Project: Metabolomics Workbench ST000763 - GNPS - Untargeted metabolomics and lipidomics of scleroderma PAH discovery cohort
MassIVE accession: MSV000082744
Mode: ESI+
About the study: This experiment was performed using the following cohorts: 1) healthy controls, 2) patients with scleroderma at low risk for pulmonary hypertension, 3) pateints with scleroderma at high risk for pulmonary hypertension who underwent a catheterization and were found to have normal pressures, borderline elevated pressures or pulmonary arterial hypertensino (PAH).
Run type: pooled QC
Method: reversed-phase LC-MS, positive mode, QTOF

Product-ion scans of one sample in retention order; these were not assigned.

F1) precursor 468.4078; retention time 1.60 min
[451.364, 33]
[283.176, 100]
[239.149, 3]
[195.123, 3]
[177.113, 12]
[133.086, 22]
[89.061, 14]

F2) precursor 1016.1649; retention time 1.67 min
[1016.168, 100]
[995.517, 4]
[789.502, 2]
[548.334, 3]
[545.365, 3]
[545.331, 7]
[544.333, 34]
[542.323, 2]
[534.298, 3]
[523.355, 3]
[522.365, 9]
[520.338, 5]
[519.321, 6]
[518.318, 12]
[497.339, 2]
[496.337, 8]
[485.258, 4]
[184.072, 2]

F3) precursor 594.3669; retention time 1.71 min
[594.362, 100]
[577.420, 1]
[576.469, 3]
[559.464, 4]
[558.462, 1]
[558.440, 1]
[541.463, 1]
[535.280, 14]
[534.288, 1]
[522.358, 1]
[504.347, 1]
[478.256, 1]
[281.236, 1]
[280.239, 1]
[279.233, 1]
[184.073, 11]
[146.981, 1]
[104.108, 2]

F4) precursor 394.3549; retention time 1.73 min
[394.351, 36]
[377.327, 100]
[376.359, 2]
[359.295, 4]
[293.188, 3]
[293.174, 6]
[268.160, 3]
[243.204, 8]
[222.127, 2]
[195.123, 33]
[177.117, 6]
[151.028, 3]
[139.109, 4]
[133.083, 11]
[89.060, 5]
[88.112, 4]
[71.086, 3]
[57.070, 2]

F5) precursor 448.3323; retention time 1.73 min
[431.331, 10]
[431.249, 38]
[431.219, 10]
[431.198, 13]
[431.170, 23]
[413.318, 10]
[413.299, 19]
[389.252, 12]
[348.723, 100]
[340.209, 62]
[281.160, 13]
[245.145, 10]
[239.149, 10]
[199.125, 10]
[177.111, 30]
[133.084, 34]
[89.063, 35]
[88.113, 22]

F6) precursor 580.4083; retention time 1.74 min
[580.409, 16]
[522.356, 100]
[504.346, 7]
[184.073, 10]

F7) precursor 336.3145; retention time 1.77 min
[336.311, 39]
[319.286, 41]
[151.097, 100]
[133.085, 8]
[89.061, 22]

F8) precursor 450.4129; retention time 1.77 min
[450.415, 100]
[433.357, 3]
[433.260, 2]
[433.221, 5]
[433.169, 9]
[433.150, 18]
[432.349, 5]
[432.317, 2]
[431.758, 4]
[415.329, 2]
[415.313, 2]
[414.328, 2]
[404.358, 2]
[397.314, 4]
[239.144, 2]
[147.113, 2]
[88.113, 75]
[59.066, 3]

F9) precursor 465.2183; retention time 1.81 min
[465.215, 26]
[448.350, 14]
[412.323, 4]
[331.146, 53]
[313.136, 10]
[299.121, 4]
[281.108, 10]
[259.015, 9]
[237.164, 21]
[235.148, 100]
[224.171, 5]
[223.169, 7]
[223.148, 9]
[220.124, 27]
[213.053, 4]
[197.072, 8]
[131.088, 5]
[119.087, 7]

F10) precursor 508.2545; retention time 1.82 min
[491.295, 4]
[491.233, 75]
[435.238, 2]
[435.169, 100]
[428.342, 3]
[379.110, 10]
[367.288, 8]
[285.067, 2]
[229.002, 61]
[207.172, 5]
[183.041, 11]
[165.032, 7]
[151.113, 3]
[147.024, 2]
[117.010, 3]

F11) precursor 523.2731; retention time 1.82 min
[521.692, 4]
[505.349, 55]
[446.279, 3]
[340.293, 5]
[258.112, 2]
[185.077, 28]
[184.074, 100]
[125.000, 6]
[105.110, 6]
[104.108, 22]
[86.097, 3]
[59.063, 2]

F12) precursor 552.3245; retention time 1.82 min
[552.323, 100]
[535.445, 4]
[535.401, 14]
[517.428, 4]
[517.401, 3]
[509.267, 4]
[496.339, 11]
[481.398, 2]
[478.335, 2]
[472.356, 2]
[454.170, 2]
[415.209, 2]
[250.183, 2]
[237.170, 3]
[223.170, 3]
[184.073, 9]
[119.081, 2]
[88.113, 36]

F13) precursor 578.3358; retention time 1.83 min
[578.337, 100]
[561.280, 1]
[560.483, 2]
[532.323, 1]
[520.353, 1]
[520.330, 2]
[518.298, 1]
[518.267, 1]
[518.241, 1]
[491.238, 1]
[457.208, 2]
[449.149, 2]
[435.169, 8]
[298.276, 2]
[229.004, 1]
[183.040, 1]
[147.117, 1]
[88.113, 25]

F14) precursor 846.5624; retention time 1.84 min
[846.556, 100]
[829.349, 8]
[566.344, 1]
[566.296, 9]
[566.263, 4]
[560.319, 3]
[545.338, 2]
[544.339, 43]
[543.223, 2]
[532.331, 7]
[531.272, 2]
[522.349, 4]
[485.264, 14]
[473.256, 1]
[463.219, 9]
[415.201, 3]
[391.274, 2]
[339.286, 2]

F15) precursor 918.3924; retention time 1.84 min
[918.397, 100]
[656.180, 6]
[638.158, 61]
[594.169, 8]
[532.328, 4]
[521.137, 2]
[510.359, 2]
[504.339, 4]
[480.312, 2]
[473.278, 2]

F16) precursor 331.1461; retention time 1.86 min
[331.146, 16]
[314.146, 9]
[313.138, 10]
[281.108, 3]
[237.170, 3]
[235.148, 100]
[223.147, 5]
[220.125, 76]
[219.113, 2]
[206.091, 2]
[205.100, 9]
[150.028, 3]
[149.025, 4]
[98.984, 3]
[92.061, 3]
[91.056, 2]

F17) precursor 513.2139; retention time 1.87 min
[513.214, 37]
[495.353, 2]
[457.152, 100]

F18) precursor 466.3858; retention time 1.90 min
[466.387, 57]
[449.361, 73]
[431.354, 84]
[413.342, 68]
[403.357, 100]
[395.333, 8]
[389.342, 22]
[385.344, 4]
[331.143, 3]
[319.261, 4]
[315.272, 3]
[305.248, 3]
[279.233, 13]
[260.012, 3]
[236.150, 5]
[235.154, 4]
[163.147, 4]
[135.115, 4]

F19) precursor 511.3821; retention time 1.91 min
[509.732, 4]
[493.348, 64]
[434.274, 3]
[328.294, 7]
[327.291, 3]
[258.111, 3]
[185.076, 34]
[184.073, 100]
[166.063, 2]
[125.001, 7]
[105.111, 7]
[104.108, 24]
[86.098, 4]

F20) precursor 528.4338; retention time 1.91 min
[528.437, 100]
[511.409, 7]
[511.200, 1]
[493.391, 2]
[487.205, 1]
[469.273, 11]
[329.208, 20]
[328.205, 18]
[327.203, 7]
[285.182, 1]
[221.139, 1]
[178.115, 1]
[177.112, 2]
[135.090, 2]
[134.088, 3]
[133.085, 6]
[90.064, 1]
[89.061, 3]

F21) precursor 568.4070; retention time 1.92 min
[568.410, 15]
[510.357, 100]
[492.344, 7]
[184.073, 11]
[104.108, 3]

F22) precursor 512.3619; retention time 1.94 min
[512.361, 100]
[510.730, 1]
[495.403, 1]
[494.349, 10]
[477.392, 1]
[459.385, 1]
[431.387, 1]
[329.296, 1]
[327.202, 1]
[186.077, 5]
[185.076, 6]
[184.073, 13]
[125.000, 1]
[105.110, 1]
[104.107, 4]
[86.098, 1]

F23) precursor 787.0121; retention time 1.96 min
[787.013, 28]
[533.341, 9]
[532.337, 100]
[510.358, 9]
[474.270, 2]
[473.265, 19]
[104.108, 2]

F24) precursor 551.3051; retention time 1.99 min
[551.312, 30]
[534.282, 100]
[533.280, 4]
[533.221, 3]
[491.224, 3]
[400.213, 4]
[399.210, 2]
[379.095, 2]
[265.133, 4]
[264.129, 3]
[133.065, 2]
[121.093, 2]
[120.090, 10]
[119.085, 15]

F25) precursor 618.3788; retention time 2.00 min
[618.376, 100]
[616.409, 2]
[531.272, 6]
[88.113, 59]

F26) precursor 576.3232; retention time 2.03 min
[576.323, 100]
[531.274, 27]
[433.155, 1]
[411.179, 2]
[397.203, 4]
[307.116, 1]
[263.129, 4]
[133.065, 2]
[119.086, 11]
[88.114, 45]

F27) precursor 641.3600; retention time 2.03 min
[641.357, 100]
[581.371, 4]
[581.346, 3]
[581.326, 2]
[531.265, 6]
[521.293, 2]
[443.320, 1]
[433.160, 3]
[250.171, 2]
[139.125, 1]
[119.086, 2]
[111.093, 57]
[110.097, 2]
[110.071, 1]
[109.081, 2]

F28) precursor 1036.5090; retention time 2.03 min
[1036.509, 34]
[548.300, 45]
[531.275, 100]
[506.361, 4]
[411.181, 4]
[397.203, 7]
[307.118, 2]
[119.086, 4]

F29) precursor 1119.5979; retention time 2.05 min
[1119.594, 11]
[631.379, 18]
[630.380, 8]
[589.327, 100]

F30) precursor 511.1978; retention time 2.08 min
[511.198, 100]
[493.349, 3]
[455.136, 47]
[185.078, 1]
[184.074, 4]
[104.106, 1]

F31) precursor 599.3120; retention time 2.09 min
[599.309, 100]
[531.274, 76]
[526.305, 2]
[511.197, 2]
[470.232, 4]
[411.181, 5]
[397.199, 9]
[263.128, 4]
[219.174, 9]
[133.064, 5]
[119.085, 15]
[111.094, 2]
[69.047, 9]

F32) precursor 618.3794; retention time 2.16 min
[618.378, 100]
[558.440, 1]
[531.274, 2]
[88.113, 38]

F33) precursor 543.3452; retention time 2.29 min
[543.346, 100]
[513.806, 5]
[506.364, 10]
[506.291, 4]
[504.801, 1]
[503.261, 2]
[459.219, 3]
[447.281, 1]
[447.226, 1]
[341.307, 4]
[330.203, 1]
[329.207, 1]
[328.205, 1]
[323.229, 1]
[240.102, 1]
[192.959, 1]
[162.947, 1]
[104.108, 6]

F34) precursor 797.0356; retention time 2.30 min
[797.039, 16]
[547.356, 9]
[546.353, 100]
[525.372, 7]
[524.370, 74]
[506.357, 5]
[487.279, 15]
[184.074, 4]
[104.107, 3]

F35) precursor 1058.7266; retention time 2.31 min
[1058.720, 100]
[1048.745, 5]
[1047.736, 48]
[546.352, 7]
[526.372, 1]
[525.379, 2]
[524.372, 15]
[506.359, 1]
[487.284, 1]

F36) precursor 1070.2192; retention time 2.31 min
[1070.217, 94]
[805.031, 4]
[627.474, 2]
[548.358, 2]
[547.356, 52]
[546.352, 100]
[538.390, 3]
[488.283, 8]
[487.279, 23]

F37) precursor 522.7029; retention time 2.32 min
[506.363, 85]
[505.421, 93]
[504.424, 85]
[504.344, 51]
[486.407, 100]
[469.405, 65]
[184.078, 56]
[184.066, 41]
[88.116, 21]
[86.095, 14]

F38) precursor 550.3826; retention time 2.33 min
[550.385, 100]
[533.401, 1]
[533.284, 27]
[532.375, 7]
[506.359, 3]
[491.284, 2]
[490.257, 1]
[413.191, 2]
[399.206, 1]
[309.131, 1]
[237.160, 2]
[184.072, 24]
[134.067, 1]
[133.065, 2]
[124.999, 1]
[120.090, 2]
[119.087, 5]
[104.109, 2]

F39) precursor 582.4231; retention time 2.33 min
[582.425, 14]
[524.371, 100]
[506.360, 8]
[184.073, 11]
[104.108, 2]

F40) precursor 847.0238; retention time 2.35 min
[847.026, 23]
[817.031, 9]
[817.006, 15]
[816.527, 10]
[816.507, 9]
[816.423, 11]
[816.019, 91]
[786.476, 6]
[705.975, 6]
[625.309, 5]
[564.812, 11]
[547.363, 17]
[546.349, 100]
[525.388, 7]
[525.365, 17]
[524.378, 34]
[487.275, 33]
[104.108, 19]

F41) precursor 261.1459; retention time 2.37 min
[244.127, 9]
[226.179, 10]
[225.190, 10]
[220.056, 9]
[201.063, 29]
[201.026, 10]
[197.190, 8]
[191.086, 9]
[174.109, 9]
[160.035, 33]
[159.998, 18]
[159.032, 21]
[158.999, 16]
[158.991, 9]
[141.004, 19]
[140.001, 33]
[99.980, 29]
[98.975, 100]

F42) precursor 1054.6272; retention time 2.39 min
[1054.638, 17]
[546.353, 5]
[530.381, 2]
[524.371, 100]
[506.359, 2]

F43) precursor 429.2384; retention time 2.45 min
[429.237, 100]
[412.169, 1]
[394.360, 3]
[394.342, 1]
[393.360, 1]
[369.271, 2]
[369.251, 7]
[369.210, 1]
[328.232, 4]
[310.210, 1]
[309.210, 18]
[165.096, 1]
[111.116, 1]
[103.129, 1]
[102.133, 1]
[88.114, 1]
[59.071, 1]
[59.063, 4]

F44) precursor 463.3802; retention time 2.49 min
[463.376, 100]
[445.367, 8]
[445.349, 1]
[428.318, 3]
[427.355, 29]
[417.385, 2]
[403.212, 32]
[345.281, 2]
[281.063, 2]
[275.194, 1]
[250.180, 2]
[247.162, 2]
[231.139, 2]
[219.135, 1]
[205.125, 1]
[165.088, 5]
[163.118, 1]
[137.135, 1]

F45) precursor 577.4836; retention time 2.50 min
[577.478, 100]
[575.688, 2]
[559.469, 31]
[541.454, 9]
[532.273, 27]
[531.281, 2]
[449.369, 3]
[447.341, 2]
[435.175, 3]
[417.345, 2]
[398.205, 6]
[397.206, 2]
[391.355, 4]
[375.363, 2]
[279.232, 4]
[263.127, 3]
[120.088, 3]
[119.086, 8]

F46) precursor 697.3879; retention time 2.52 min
[637.304, 100]
[581.242, 28]
[525.180, 7]

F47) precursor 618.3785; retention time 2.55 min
[618.378, 100]
[531.272, 5]
[397.201, 1]
[340.259, 2]
[339.251, 2]
[338.239, 2]
[337.239, 1]
[119.089, 1]
[88.113, 39]

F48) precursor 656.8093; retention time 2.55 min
[656.809, 34]
[654.330, 15]
[648.297, 4]
[640.315, 63]
[639.311, 73]
[638.312, 13]
[637.306, 100]
[584.251, 17]
[583.247, 30]
[582.247, 12]
[581.242, 33]
[528.183, 3]
[527.185, 6]
[526.182, 4]
[525.184, 7]
[393.086, 3]
[337.026, 3]

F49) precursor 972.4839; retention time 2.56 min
[972.481, 25]
[655.335, 5]
[654.333, 37]
[638.311, 17]
[637.305, 100]
[582.247, 2]
[581.243, 17]
[525.179, 2]

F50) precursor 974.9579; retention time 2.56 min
[974.959, 64]
[966.445, 4]
[660.292, 8]
[659.287, 74]
[655.333, 3]
[654.331, 20]
[640.310, 3]
[639.306, 6]
[638.309, 19]
[637.304, 100]
[582.247, 3]
[581.239, 14]
[525.185, 2]

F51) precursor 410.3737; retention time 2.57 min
[410.376, 71]
[393.349, 100]
[393.295, 28]
[393.246, 6]
[392.357, 4]
[350.232, 5]
[309.212, 30]
[197.128, 52]
[196.126, 45]
[195.123, 40]
[151.029, 10]
[150.026, 19]
[149.022, 23]
[135.089, 5]
[134.088, 7]
[133.086, 11]
[90.063, 7]
[89.061, 12]

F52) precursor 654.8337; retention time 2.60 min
[654.832, 3]
[638.308, 100]
[637.305, 68]
[582.246, 31]
[581.243, 36]
[526.185, 9]
[525.181, 11]
[469.118, 2]
[393.088, 4]
[337.024, 4]

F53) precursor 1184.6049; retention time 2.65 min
[1184.600, 54]
[654.333, 7]
[637.303, 18]
[548.303, 8]
[531.274, 100]
[411.179, 3]
[397.201, 5]
[119.085, 2]

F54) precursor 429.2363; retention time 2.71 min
[429.241, 100]
[394.387, 1]
[369.270, 6]
[369.236, 5]
[346.133, 1]
[309.212, 37]
[295.196, 7]
[102.126, 1]
[98.987, 1]
[88.112, 2]
[59.062, 1]

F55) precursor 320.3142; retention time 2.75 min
[320.316, 43]
[303.290, 97]
[302.246, 2]
[200.063, 3]
[107.071, 100]
[102.129, 2]
[89.062, 36]
[71.087, 3]

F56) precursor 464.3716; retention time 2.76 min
[447.380, 13]
[447.356, 9]
[447.334, 14]
[447.123, 3]
[446.351, 12]
[429.335, 31]
[401.347, 5]
[401.332, 5]
[184.075, 33]
[171.141, 5]
[166.057, 2]
[125.002, 5]
[88.114, 10]
[86.099, 6]
[74.097, 100]

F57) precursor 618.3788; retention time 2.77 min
[618.377, 100]
[531.274, 5]
[397.199, 1]
[340.258, 1]
[339.251, 1]
[338.236, 1]
[337.234, 2]
[119.085, 1]
[88.113, 43]
[88.077, 2]

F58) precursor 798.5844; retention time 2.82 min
[798.582, 18]
[408.310, 3]
[391.284, 100]
[279.159, 8]
[261.148, 4]
[167.034, 6]
[149.023, 18]
[113.133, 2]

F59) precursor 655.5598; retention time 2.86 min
[655.564, 52]
[638.308, 100]
[582.248, 28]
[581.243, 6]
[526.188, 5]
[59.063, 5]

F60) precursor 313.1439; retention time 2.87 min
[296.225, 5]
[271.940, 4]
[239.073, 5]
[205.085, 24]
[149.023, 100]
[121.032, 6]
[91.056, 73]
[88.113, 4]
[65.042, 4]

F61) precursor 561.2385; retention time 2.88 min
[561.234, 100]
[543.487, 2]
[543.466, 1]
[543.454, 1]
[543.419, 1]
[477.397, 1]
[445.380, 1]
[419.387, 1]
[413.341, 1]
[317.188, 1]

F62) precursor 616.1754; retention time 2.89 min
[616.177, 100]
[599.523, 3]
[599.493, 2]
[581.516, 2]
[557.162, 11]
[531.317, 1]
[498.152, 1]
[319.276, 2]
[318.271, 3]
[317.270, 2]
[301.260, 1]
[300.263, 1]
[299.253, 1]
[283.255, 2]
[282.248, 3]
[281.246, 3]
[264.241, 2]
[86.095, 1]

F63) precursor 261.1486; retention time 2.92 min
[201.060, 33]
[200.020, 14]
[173.137, 18]
[160.035, 46]
[159.997, 8]
[159.036, 69]
[158.990, 12]
[141.036, 12]
[141.008, 59]
[140.001, 55]
[103.056, 7]
[99.981, 43]
[98.975, 100]
[88.114, 9]
[54.988, 10]

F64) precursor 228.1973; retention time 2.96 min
[228.198, 100]
[211.170, 14]
[211.086, 4]
[193.160, 19]
[175.149, 30]
[147.117, 7]
[133.101, 10]
[127.086, 9]
[119.086, 7]
[109.102, 11]
[107.089, 4]
[97.103, 5]
[95.085, 17]
[83.088, 10]
[81.070, 8]
[69.072, 4]
[67.057, 10]
[55.058, 9]

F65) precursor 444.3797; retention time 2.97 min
[444.380, 100]
[427.310, 12]
[426.406, 4]
[409.374, 3]
[409.362, 5]
[408.391, 7]
[391.368, 2]
[391.347, 2]
[381.374, 7]
[371.175, 3]
[363.365, 2]
[315.181, 6]
[233.186, 2]
[185.111, 2]
[145.100, 2]
[97.103, 2]
[88.110, 2]
[59.063, 49]

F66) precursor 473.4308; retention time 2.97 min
[473.431, 85]
[438.411, 6]
[414.277, 5]
[414.257, 3]
[413.266, 100]
[301.142, 7]
[102.131, 3]
[88.113, 91]
[59.063, 11]

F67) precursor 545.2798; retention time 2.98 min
[545.281, 42]
[435.172, 100]
[379.106, 11]
[229.002, 31]
[183.042, 12]
[165.031, 3]

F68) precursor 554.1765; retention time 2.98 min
[554.179, 28]
[537.151, 12]
[519.138, 5]
[445.122, 3]
[420.190, 7]
[419.186, 3]
[371.101, 100]
[355.070, 65]
[341.022, 3]
[297.081, 5]
[281.051, 18]
[266.997, 17]
[223.063, 24]
[207.032, 9]
[73.049, 2]

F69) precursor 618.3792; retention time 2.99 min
[618.377, 100]
[531.280, 4]
[397.205, 1]
[391.285, 1]
[338.236, 2]
[337.232, 2]
[307.124, 1]
[119.085, 1]
[88.114, 41]

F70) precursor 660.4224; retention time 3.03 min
[660.424, 100]
[658.323, 1]
[658.293, 1]
[643.491, 2]
[625.488, 2]
[600.448, 3]
[600.367, 1]
[597.431, 2]
[575.388, 1]
[573.343, 2]
[573.311, 1]
[554.239, 1]
[369.232, 1]
[367.276, 1]
[270.179, 1]
[263.128, 1]
[184.074, 1]
[88.113, 14]

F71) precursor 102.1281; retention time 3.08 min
[102.129, 100]
[74.099, 2]
[60.084, 29]
[60.048, 53]
[58.068, 2]

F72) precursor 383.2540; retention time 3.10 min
[383.255, 79]
[341.238, 2]
[323.227, 100]

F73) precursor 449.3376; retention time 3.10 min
[449.339, 100]
[389.257, 7]
[367.282, 24]
[315.225, 2]
[104.993, 3]
[59.063, 68]

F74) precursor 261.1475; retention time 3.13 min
[244.187, 51]
[201.088, 7]
[201.064, 20]
[160.036, 41]
[159.999, 47]
[159.032, 34]
[159.002, 6]
[158.993, 12]
[142.052, 6]
[141.008, 50]
[140.001, 11]
[131.084, 16]
[99.980, 51]
[98.977, 100]
